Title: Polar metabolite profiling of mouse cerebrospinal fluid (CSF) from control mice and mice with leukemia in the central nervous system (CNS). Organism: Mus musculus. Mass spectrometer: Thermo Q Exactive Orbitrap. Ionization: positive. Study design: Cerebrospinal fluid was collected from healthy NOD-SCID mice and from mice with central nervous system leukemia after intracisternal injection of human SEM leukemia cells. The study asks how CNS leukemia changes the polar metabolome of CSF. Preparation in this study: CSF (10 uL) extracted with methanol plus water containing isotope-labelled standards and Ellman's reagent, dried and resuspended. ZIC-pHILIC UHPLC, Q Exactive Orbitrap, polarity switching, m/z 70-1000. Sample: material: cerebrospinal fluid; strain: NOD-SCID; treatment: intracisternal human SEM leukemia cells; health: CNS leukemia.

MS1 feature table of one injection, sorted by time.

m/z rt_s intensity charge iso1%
343.065 616 2.0e5 - -
167.068 618 1.2e6 - -
185.111 618 4.6e5 - -
72.044 618 4.0e5 - -
269.076 618 3.3e5 - -
207.097 618 3.2e5 - -
429.059 618 3.1e5 - -
286.091 618 2.9e5 - -
324.128 618 2.1e5 - -
140.082 618 2.0e5 - -
166.065 620 2.3e6 - -
192.086 620 2.0e6 - -
245.113 620 1.5e6 - -
384.093 620 5.5e5 - -
166.082 620 3.9e5 - -
308.133 620 3.8e5 - -
166.085 620 3.2e5 - -
428.139 620 3.2e5 - -
331.065 620 2.8e5 - -
261.107 620 2.6e5 - -
454.154 620 2.6e5 - -
197.055 620 2.5e5 - -
152.082 620 2.4e5 - -
178.071 621 2.2e6 - -
176.066 621 1.8e6 - -
305.097 621 1.6e6 - -
320.108 621 1.3e6 - -
215.066 621 1.1e6 - -
352.123 621 1.0e6 - -
242.065 621 8.0e5 - -
374.107 621 7.3e5 - -
362.107 621 6.7e5 - -
450.123 621 6.1e5 - -
166.129 621 5.0e5 - -
305.049 621 4.5e5 - -
252.118 621 2.8e5 - -
296.097 623 1.9e6 - -
356.129 623 8.9e5 - -
303.081 623 8.3e5 - -
215.055 623 5.2e5 - -
